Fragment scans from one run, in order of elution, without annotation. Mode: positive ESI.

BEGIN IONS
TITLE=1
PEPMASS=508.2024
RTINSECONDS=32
120.080 99
121.083 9
131.048 2
149.059 6
166.085 100
167.088 11
END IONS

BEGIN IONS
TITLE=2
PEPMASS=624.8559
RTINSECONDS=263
475.992 3
477.988 4
540.007 10
558.016 3
622.029 100
623.032 16
END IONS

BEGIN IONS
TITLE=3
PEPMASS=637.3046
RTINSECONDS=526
147.114 9
239.045 4
295.105 3
337.023 31
338.029 2
393.087 35
394.091 7
469.118 6
513.353 3
525.182 29
526.182 9
581.242 100
582.247 30
583.250 8
637.306 33
END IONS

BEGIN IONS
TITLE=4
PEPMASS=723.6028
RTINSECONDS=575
721.475 1
723.603 100
END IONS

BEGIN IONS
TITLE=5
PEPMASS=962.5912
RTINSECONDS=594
681.347 4
682.350 2
683.362 6
684.363 2
962.592 100
END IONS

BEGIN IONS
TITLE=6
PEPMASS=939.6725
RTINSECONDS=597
337.276 2
734.519 4
736.530 7
737.538 3
939.671 100
END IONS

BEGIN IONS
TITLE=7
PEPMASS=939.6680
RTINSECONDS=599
262.256 1
734.523 2
736.528 8
737.542 5
936.582 1
939.668 100
END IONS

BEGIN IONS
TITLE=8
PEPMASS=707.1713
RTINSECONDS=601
223.063 8
224.064 2
225.045 3
225.059 4
281.051 3
286.013 2
287.004 4
299.061 7
300.057 2
301.060 3
355.068 9
356.066 5
357.066 6
358.066 4
359.027 4
360.030 2
361.028 4
371.092 2
374.093 2
429.087 2
431.084 2
432.082 2
465.391 2
495.442 4
704.615 2
707.169 100
END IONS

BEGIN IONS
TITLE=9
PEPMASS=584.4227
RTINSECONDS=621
119.083 8
133.100 8
135.077 13
145.101 13
147.116 10
155.106 8
157.100 16
159.115 10
160.087 16
161.094 8
165.125 7
171.115 11
172.126 7
179.137 7
181.121 12
185.126 7
191.142 11
197.131 8
205.158 100
206.160 24
218.165 8
221.151 22
223.148 8
231.174 7
247.168 11
280.264 10
283.207 10
286.196 8
299.199 9
300.204 7
309.219 9
336.244 20
349.250 11
424.296 15
425.301 7
504.359 13
END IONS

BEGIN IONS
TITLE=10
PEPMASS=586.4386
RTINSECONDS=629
107.085 8
109.100 52
119.084 11
127.110 24
133.099 8
135.079 11
145.099 24
147.115 10
157.100 17
159.115 10
165.125 14
173.131 9
187.147 18
191.141 18
192.149 13
203.142 9
205.157 85
206.160 13
218.165 21
231.173 13
257.188 10
270.197 9
271.204 100
272.207 20
283.203 17
297.220 13
309.219 12
321.220 8
336.244 46
337.249 18
349.253 16
351.267 11
493.366 22
506.375 53
507.379 16
586.438 12
END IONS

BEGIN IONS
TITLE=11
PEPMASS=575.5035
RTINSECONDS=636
81.070 6
95.084 16
97.097 4
109.099 12
110.105 4
121.098 6
123.115 12
149.132 7
151.145 5
165.161 4
175.146 7
189.159 4
193.156 4
239.236 13
245.227 5
263.235 25
281.296 4
282.273 8
295.268 6
296.256 7
310.309 10
313.274 7
324.289 9
341.313 5
573.494 5
575.505 100
END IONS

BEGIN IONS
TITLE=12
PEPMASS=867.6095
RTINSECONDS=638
184.072 2
867.613 100
END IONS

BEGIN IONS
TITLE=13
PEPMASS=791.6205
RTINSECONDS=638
184.069 3
789.514 3
791.617 100
END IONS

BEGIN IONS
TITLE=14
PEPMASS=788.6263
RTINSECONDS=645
184.073 75
185.075 9
245.225 7
262.250 23
263.236 14
280.262 35
298.274 25
328.319 12
590.550 33
591.555 7
608.564 100
609.565 56
610.569 11
619.530 10
626.576 37
627.570 23
628.584 7
785.624 36
786.626 20
END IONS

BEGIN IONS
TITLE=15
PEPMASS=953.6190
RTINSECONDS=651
327.291 2
328.294 1
338.277 1
590.517 1
619.529 3
620.532 2
673.375 1
683.362 3
781.608 1
785.627 1
953.619 100
END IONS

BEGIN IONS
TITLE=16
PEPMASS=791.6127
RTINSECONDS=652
619.525 6
620.530 9
621.534 4
791.617 100
END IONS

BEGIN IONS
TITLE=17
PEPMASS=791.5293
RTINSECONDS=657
483.288 3
511.287 6
535.287 7
536.299 2
616.501 2
619.515 2
620.534 3
621.534 2
789.552 14
791.529 100
END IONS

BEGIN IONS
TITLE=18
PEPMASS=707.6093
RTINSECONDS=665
646.543 1
705.505 1
705.584 2
707.607 100
END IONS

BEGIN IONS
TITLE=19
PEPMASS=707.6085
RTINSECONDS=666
705.592 11
707.608 100
END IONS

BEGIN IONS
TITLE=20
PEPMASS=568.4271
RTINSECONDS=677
107.083 6
121.100 6
133.101 6
135.080 12
145.100 5
147.116 7
149.097 7
159.115 6
161.130 6
163.150 6
165.124 7
183.115 6
187.145 6
191.143 7
203.140 5
205.158 100
206.160 11
218.167 6
231.174 10
270.195 5
271.206 15
282.276 11
283.204 10
309.216 8
310.306 7
324.244 17
336.243 9
349.248 5
351.265 5
375.268 6
381.277 5
395.297 10
408.303 15
488.363 7
566.624 6
568.428 10
END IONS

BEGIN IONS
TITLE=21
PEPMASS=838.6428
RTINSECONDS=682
173.989 2
215.999 1
613.483 1
645.554 1
671.558 2
835.622 1
838.640 100
END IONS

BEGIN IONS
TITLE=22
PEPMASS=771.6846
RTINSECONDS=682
768.542 1
769.551 1
771.684 100
END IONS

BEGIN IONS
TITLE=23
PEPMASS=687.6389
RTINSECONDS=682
619.525 3
629.370 7
685.436 100
685.633 4
687.641 62
END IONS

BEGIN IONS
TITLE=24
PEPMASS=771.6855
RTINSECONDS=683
769.596 1
769.664 1
771.685 100
END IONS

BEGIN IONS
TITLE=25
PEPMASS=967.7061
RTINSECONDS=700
967.704 100
END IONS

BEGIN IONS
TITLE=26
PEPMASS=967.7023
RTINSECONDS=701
967.704 100
END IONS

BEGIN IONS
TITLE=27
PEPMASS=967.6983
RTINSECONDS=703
497.329 1
967.702 100
END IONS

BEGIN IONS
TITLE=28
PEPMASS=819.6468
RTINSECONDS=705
465.332 2
819.651 100
END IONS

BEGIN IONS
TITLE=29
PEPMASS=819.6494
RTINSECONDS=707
154.098 1
156.100 6
157.107 2
685.437 12
686.441 6
819.650 100
END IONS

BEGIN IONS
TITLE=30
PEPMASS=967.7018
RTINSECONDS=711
967.703 100
END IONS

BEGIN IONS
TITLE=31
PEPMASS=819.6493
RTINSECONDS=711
819.649 100
END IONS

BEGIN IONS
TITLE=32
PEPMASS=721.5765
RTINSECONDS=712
148.996 7
551.333 2
595.469 3
607.381 2
685.433 26
686.441 5
721.575 100
END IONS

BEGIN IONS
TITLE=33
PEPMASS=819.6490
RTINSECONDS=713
819.650 100
END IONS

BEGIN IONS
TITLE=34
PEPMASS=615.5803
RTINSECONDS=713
615.581 100
END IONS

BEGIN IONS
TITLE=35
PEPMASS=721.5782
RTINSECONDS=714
148.995 7
551.326 3
595.473 3
685.441 24
721.575 100
END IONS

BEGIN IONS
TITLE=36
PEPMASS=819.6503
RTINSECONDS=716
819.650 100
END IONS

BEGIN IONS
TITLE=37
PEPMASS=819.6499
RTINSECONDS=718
819.651 100
END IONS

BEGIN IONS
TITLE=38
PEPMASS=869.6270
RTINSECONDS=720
533.260 2
593.273 3
615.501 2
869.630 100
END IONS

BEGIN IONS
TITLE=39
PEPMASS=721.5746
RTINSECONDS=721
148.997 2
595.483 1
685.443 3
686.435 1
721.576 100
END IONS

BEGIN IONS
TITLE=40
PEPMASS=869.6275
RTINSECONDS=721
533.244 2
559.526 2
592.269 2
593.273 3
594.290 2
866.678 4
869.628 100
END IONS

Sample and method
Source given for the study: food metagenome
Mass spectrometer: maXis
Sample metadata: method: C18 reverse phase UHPLC, ESI positive, Bruker maXis impact HD; setting: solid material, frozen; material: Sweet_potato_raw; food category: food_source_plant; extract: ethanol-water (19:1)
Title: GFOP - Food - Beverage - Data set 1
Accession: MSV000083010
